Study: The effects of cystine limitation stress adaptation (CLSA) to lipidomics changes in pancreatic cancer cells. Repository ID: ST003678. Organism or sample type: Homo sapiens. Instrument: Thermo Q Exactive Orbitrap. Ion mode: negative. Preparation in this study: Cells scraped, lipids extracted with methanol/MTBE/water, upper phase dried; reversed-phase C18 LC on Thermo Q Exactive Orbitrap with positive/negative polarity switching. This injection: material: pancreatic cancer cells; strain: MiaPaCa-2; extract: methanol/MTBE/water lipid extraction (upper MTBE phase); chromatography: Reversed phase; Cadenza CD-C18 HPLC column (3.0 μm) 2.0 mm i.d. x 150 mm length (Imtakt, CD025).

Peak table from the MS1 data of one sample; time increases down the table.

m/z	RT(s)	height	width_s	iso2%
211.0618	634	7.4e4	37	-
343.1766	634	7.2e4	36	-
293.1761	634	7.1e4	25	-
259.1551	634	6.8e4	34	-
371.1535	634	6.8e4	14	-
233.0670	634	6.5e4	37	-
303.1088	637	5.7e5	30	-
161.0464	637	5.4e5	15	-
331.1403	637	5.0e5	26	-
347.1352	637	4.8e5	26	-
350.1097	637	4.7e5	18	-
479.2142	637	4.7e5	18	-
391.1979	637	4.6e5	18	-
317.1609	637	4.6e5	18	-
204.9736	637	4.4e5	18	-
403.1617	637	4.3e5	24	-
407.1931	637	4.1e5	23	-
537.2553	637	4.1e5	15	-
403.1981	637	4.1e5	23	-
449.2036	637	4.0e5	15	-
363.1666	637	3.8e5	28	-
259.0823	637	3.7e5	26	-
271.1188	637	3.6e5	26	-
299.9193	637	3.6e5	14	-
493.2297	637	3.5e5	24	-
315.1454	637	3.5e5	26	-
436.1823	637	3.5e5	15	-
359.1715	637	3.4e5	24	-
242.9437	637	3.4e5	23	-
380.1562	637	3.3e5	18	-
217.0721	637	3.1e5	23	-
271.0823	637	3.0e5	18	-
392.1560	637	3.0e5	21	-
335.1350	637	2.9e5	26	-
189.0412	637	2.9e5	15	-
477.2348	637	2.9e5	23	-
338.1095	637	2.9e5	16	-
396.1515	637	2.8e5	18	-
347.1715	637	2.7e5	26	-
510.2196	637	2.7e5	21	-
373.1872	637	2.7e5	28	-
229.1085	637	2.7e5	26	-
461.2032	637	2.7e5	21	-
175.0619	637	2.7e5	23	-
329.1609	637	2.7e5	21	-
387.2029	637	2.6e5	14	-
475.2192	637	2.6e5	28	-
315.1089	637	2.5e5	26	-
245.0669	637	2.5e5	18	-
229.0720	637	2.5e5	30	-
357.1560	637	2.5e5	23	-
352.1250	637	2.5e5	18	-
336.1304	637	2.5e5	11	-
373.1510	637	2.5e5	30	-
505.2290	637	2.5e5	14	-
364.1254	637	2.4e5	11	-
491.2135	637	2.4e5	21	-
387.1665	637	2.4e5	26	-
489.2345	637	2.3e5	15	-
308.0991	637	2.2e5	14	-
466.1937	637	2.2e5	24	-
519.2447	637	2.2e5	24	-
481.2295	637	2.1e5	21	-
508.2041	637	2.1e5	18	-
465.2348	637	2.1e5	20	-
213.1138	637	2.0e5	31	-
421.2087	637	2.0e5	28	-
431.2294	637	2.0e5	18	-
385.1507	637	1.9e5	16	-
227.1294	637	1.9e5	42	-
450.1985	637	1.9e5	21	-
498.2199	637	1.8e5	23	-
159.0307	637	1.8e5	18	-
436.1466	637	1.8e5	21	-
226.9666	637	1.8e5	18	-
451.1825	637	1.8e5	16	-
336.0940	637	1.7e5	21	-
423.1877	637	1.7e5	21	-
420.1517	637	1.7e5	23	-
459.2239	637	1.7e5	21	-
417.2134	637	1.7e5	23	-
445.2084	637	1.7e5	28	-
595.2988	637	1.6e5	15	-
410.1673	637	1.5e5	15	-
233.1034	637	1.5e5	21	-
366.1409	637	1.5e5	12	-
465.1981	637	1.2e5	32	-
567.2671	637	1.1e5	24	-
155.0359	637	9.8e4	58	-
499.3643	637	9.5e4	18	-
320.0990	637	9.5e4	39	-
229.9376	637	9.4e4	13	-
453.1979	637	9.4e4	19	-
349.1146	637	9.1e4	18	-
611.2948	637	9.1e4	36	-
524.2350	637	9.1e4	11	-
357.1193	637	9.0e4	28	-
275.0772	637	8.9e4	28	-
497.2237	637	8.9e4	18	-
468.1729	637	8.9e4	21	-
551.2705	637	8.8e4	34	-
449.2398	637	8.6e4	18	-
366.1047	637	8.5e4	24	-
450.1623	637	8.5e4	23	-
438.1621	637	8.4e4	23	-
141.0567	637	8.4e4	24	-
575.2721	637	8.3e4	15	-
579.3036	637	8.2e4	11	-
311.2230	637	8.0e4	35	-
649.3104	637	7.9e4	21	-
519.2083	637	7.4e4	28	-
487.0205	637	7.3e4	26	-
523.2397	637	7.3e4	34	-
503.2132	637	7.2e4	49	-
241.0334	637	7.0e4	46	-
417.1397	637	6.7e4	69	-
501.2345	637	6.6e4	18	-
607.2610	637	6.6e4	29	-
201.0412	637	6.3e4	18	-
302.1328	637	6.2e4	23	-
551.2344	637	6.1e4	25	-
355.1408	637	6.0e4	25	-
495.2451	637	5.7e4	35	-
514.2146	637	5.6e4	28	-
466.1572	637	5.4e4	15	-
345.1559	640	5.6e5	31	-
361.1508	640	5.6e5	31	-
257.1033	640	5.1e5	26	-
447.2242	640	4.4e5	23	-
261.0979	640	4.4e5	37	-
408.1513	640	4.4e5	21	-
452.1775	640	4.4e5	23	-
378.1404	640	4.0e5	18	-
333.1558	640	4.0e5	26	-
389.1822	640	3.9e5	23	-
334.1146	640	3.7e5	15	-
447.1879	640	3.5e5	21	-
521.2605	640	3.3e5	21	-
526.2142	640	3.3e5	18	-
433.2087	640	3.0e5	23	-
215.0568	640	3.0e5	21	-
377.1460	640	2.8e5	28	-
394.1361	640	2.8e5	15	-
437.2037	640	2.7e5	21	-
343.1403	640	2.7e5	30	-
321.1194	640	2.7e5	28	-
405.1772	640	2.6e5	28	-
283.1189	640	2.5e5	28	-
389.1457	640	2.4e5	30	-
379.1615	640	2.4e5	28	-
473.2830	640	2.4e5	21	-
190.9292	640	2.4e5	21	-
357.2801	640	2.3e5	13	-
232.9320	640	2.2e5	13	-
384.9357	640	2.2e5	18	-
359.1351	640	2.2e5	26	-
422.1673	640	2.2e5	18	-
375.2027	640	2.2e5	18	-
401.1821	640	2.1e5	31	-
322.1147	640	2.0e5	15	-
329.1245	640	1.9e5	26	-
220.9685	640	1.9e5	21	-
313.1294	640	1.9e5	28	-
492.2089	640	1.8e5	21	-
440.1779	640	1.8e5	22	-
438.1987	640	1.8e5	23	-
454.1935	640	1.8e5	25	-
554.2486	640	1.7e5	15	-
421.1720	640	1.6e5	28	-
285.0980	640	1.6e5	28	-
348.1302	640	1.6e5	20	-
461.2395	640	1.6e5	23	-
393.1773	640	1.6e5	21	-
549.2546	640	1.6e5	26	-
185.0462	640	1.6e5	58	-
380.1204	640	1.6e5	19	-
231.0513	640	1.5e5	21	-
451.2189	640	1.5e5	28	-
375.1300	640	1.5e5	15	-
345.1195	640	1.5e5	34	-
406.1356	640	1.5e5	15	-
507.2447	640	1.5e5	20	-
476.8766	640	1.5e5	28	-
429.1774	640	1.4e5	30	-
535.2764	640	1.4e5	15	-
321.1557	640	1.3e5	31	-
521.2239	640	1.3e5	25	-
390.1406	640	8.6e4	15	-
405.2135	640	8.1e4	18	-
365.1370	640	7.8e4	18	-
313.1659	640	7.7e4	32	-
395.1928	640	7.3e4	24	-
566.2473	640	7.2e4	25	-
255.1604	640	7.0e4	52	-
482.2247	640	6.8e4	15	-
325.1062	640	6.7e4	12	-
385.1882	640	6.5e4	34	-
381.1323	640	6.4e4	21	-
531.2446	640	6.3e4	30	-
171.0307	640	6.2e4	21	-
426.1617	640	6.1e4	14	-
297.1346	640	6.0e4	39	-
242.1119	640	5.4e4	23	-
327.1089	640	5.2e4	18	-
398.1673	640	5.0e4	12	-
279.1086	640	4.8e4	44	-
431.1929	644	2.2e5	30	-
496.2040	644	2.1e5	24	-
264.9344	644	1.9e5	21	-
323.0906	644	1.7e5	21	-
480.2090	644	1.6e5	21	-
307.1401	644	1.6e5	23	-
189.0776	644	1.5e5	15	-
331.1037	644	1.4e5	30	-
305.0232	644	1.4e5	26	-
478.1935	644	1.3e5	28	-
159.1035	644	1.3e5	144	-
507.2084	644	1.3e5	23	-
434.1670	644	1.2e5	18	-
361.1872	644	1.2e5	33	-
301.1659	644	1.1e5	21	-
341.1246	644	7.9e4	34	-
289.1657	644	7.9e4	31	-
561.2566	644	7.1e4	45	-
287.0774	644	6.4e4	32	-
335.1717	644	5.5e4	33	-
227.0549	644	4.9e4	34	-
365.1465	644	4.8e4	33	-
413.1818	644	4.7e4	79	-
381.1752	647	2.2e5	19	-
176.9987	647	1.6e5	76	-
415.1611	647	1.1e5	39	-
470.1884	647	1.1e5	30	-
249.0981	647	1.0e5	20	-
577.2880	647	9.8e4	26	-
149.0253	647	9.5e4	82	-
164.9578	647	9.3e4	99	-
225.0773	647	9.0e4	127	-
197.9638	647	9.0e4	135	-
517.2293	647	8.8e4	31	-
429.2137	647	8.5e4	32	-
283.1553	647	7.7e4	35	-
341.1608	647	7.5e4	23	-
487.2188	647	7.1e4	20	-
250.1451	647	7.1e4	14	-
255.1968	650	8.2e4	83	-
545.2232	650	6.9e4	77	-
426.1728	653	2.2e5	10	-
431.1555	653	9.6e4	70	-
387.0266	653	9.5e4	28	-
472.8824	653	9.1e4	51	-
443.1924	653	6.6e4	17	-
531.2074	653	5.3e4	33	-
144.0756	655	4.7e4	34	-
172.0705	657	5.5e4	44	-
328.9040	657	5.5e4	20	-
485.0017	657	5.1e4	22	-
231.1241	659	9.0e4	83	-
194.0829	659	6.4e4	58	-
303.9137	661	6.6e4	41	-
189.9218	661	6.5e4	12	-
265.9506	661	6.0e4	61	-
415.1228	663	6.5e4	14	-
401.1071	665	1.3e5	16	-
371.0964	665	7.3e4	49	-
445.1336	665	6.2e4	14	-
475.3434	665	6.0e4	19	-
297.9592	665	5.4e4	37	-
146.9669	666	4.1e5	70	-
364.1251	666	1.2e5	16	-
232.9318	666	1.1e5	29	-
420.1512	666	1.1e5	12	-
187.9425	666	9.9e4	27	-
429.1387	666	9.8e4	30	-
233.9308	666	8.0e4	16	-
146.9396	666	7.0e4	16	-
440.1777	666	6.7e4	26	-
508.2041	666	6.4e4	24	-
336.1303	666	6.3e4	12	-
744.9567	666	6.3e4	16	-
389.1071	666	6.0e4	10	-
323.0905	666	5.2e4	36	-
168.9901	666	5.1e4	33	-
447.1498	666	5.0e4	52	-
186.1143	666	4.8e4	38	-
392.1557	668	1.4e5	18	-
230.9561	668	1.2e5	52	-
256.9554	668	5.6e4	14	-
403.1232	668	5.5e4	30	-
348.1301	668	4.8e4	23	-
501.1965	668	4.7e4	22	-
477.3436	670	2.1e5	12	-
373.1127	670	6.7e4	22	-
517.1911	670	4.9e4	47	-
387.0911	670	4.7e4	10	-
522.2195	670	4.7e4	31	-
230.0286	671	6.1e4	30	-
412.1464	671	4.8e4	12	-
319.0392	675	5.0e4	62	-
400.9101	677	7.3e4	22	-
353.2701	677	6.7e4	16	-
257.1761	677	5.7e4	58	-
215.1657	677	4.8e4	30	-
307.2645	680	1.5e5	17	-
447.3331	680	1.3e5	11	-
212.9997	680	8.8e4	66	-
152.0362	680	5.4e4	54	-
222.9841	680	5.2e4	43	-
362.8757	680	5.1e4	38	-
301.0118	680	4.8e4	32	-
561.2189	680	4.7e4	36	-
429.3227	683	2.9e5	13	-
584.4180	683	2.3e5	13	-
538.4112	683	1.1e5	11	-
567.2671	683	5.1e4	22	-
159.0083	683	5.0e4	48	-
172.0987	683	4.9e4	61	-
367.9070	683	4.9e4	24	-
393.2782	686	3.2e5	12	-
420.2973	686	2.0e5	12	-
471.2947	686	1.0e5	12	-
395.2752	686	9.5e4	9	-
271.0012	686	5.0e4	20	-
415.1229	688	5.0e4	19	-
503.1750	691	7.5e4	55	-
145.9245	691	6.8e4	25	-
247.0012	691	5.1e4	14	-
158.0548	691	4.7e4	16	-
579.2668	693	5.5e4	27	-
183.1033	693	5.1e4	55	-
589.2879	693	4.9e4	21	-
405.1401	693	4.8e4	9	-
492.2097	695	6.7e4	36	-
230.0286	695	6.4e4	12	-
189.9219	695	4.7e4	25	-
478.3307	698	1.9e5	12	-
995.1983	698	1.2e5	9	-
459.1490	698	7.5e4	55	-
219.1031	698	6.9e4	62	-
561.2188	698	6.4e4	9	-
243.1968	698	6.1e4	77	-
453.1981	698	5.9e4	40	-
191.0144	698	5.7e4	61	-
319.0025	698	5.7e4	63	-
321.0180	698	5.1e4	14	-
607.2977	698	4.9e4	31	-
461.1663	698	4.8e4	11	-
457.1710	698	4.8e4	56	-
508.3777	700	9.7e4	9	-
505.1917	700	6.5e4	14	-
328.9040	702	5.8e4	58	-
216.0135	702	5.7e4	21	-
468.1729	702	5.4e4	21	-
549.2180	702	4.9e4	30	-
185.1190	704	1.1e5	214	-
362.1545	704	8.0e4	22	-
302.1330	704	7.6e4	23	-
583.2616	704	7.5e4	45	-
591.2668	704	7.0e4	55	-
443.1543	704	6.9e4	55	-
287.1865	704	6.8e4	16	-
351.0088	704	6.3e4	41	-
419.0328	704	6.1e4	10	-
443.1929	704	5.7e4	15	-
444.9734	704	5.5e4	43	-
396.8914	704	5.5e4	29	-
605.2822	704	5.3e4	78	-
249.9782	707	4.7e5	11	-
299.9192	707	3.9e5	11	-
437.2038	707	1.7e5	36	-
213.1502	707	1.6e5	31	-
213.0386	707	1.5e5	83	-
207.9317	707	1.5e5	15	-
343.1765	707	1.3e5	16	-
477.1980	707	1.3e5	51	-
517.2291	707	1.2e5	22	-
211.0982	707	1.1e5	151	-
547.2391	707	1.1e5	72	-
445.1718	707	1.1e5	58	-
405.2133	707	9.8e4	20	-
533.2237	707	9.6e4	31	-
187.1347	707	9.6e4	29	-
794.9552	707	9.4e4	24	-
275.1500	707	9.3e4	38	-
323.1351	707	6.1e4	44	-
497.2238	707	5.8e4	27	-
349.1143	707	5.5e4	34	-
365.1461	707	5.4e4	36	-
187.0618	710	5.2e5	17	-
271.1188	710	4.0e5	19	-
463.2191	710	3.9e5	19	-
143.0358	710	3.5e5	24	-
502.2235	710	3.2e5	11	-
319.1401	710	3.2e5	68	-
477.2345	710	3.2e5	17	-
531.3539	710	3.0e5	11	-
407.1929	710	3.0e5	33	-
363.1665	710	2.8e5	44	-
479.2141	710	2.6e5	24	-
335.1350	710	2.6e5	32	-
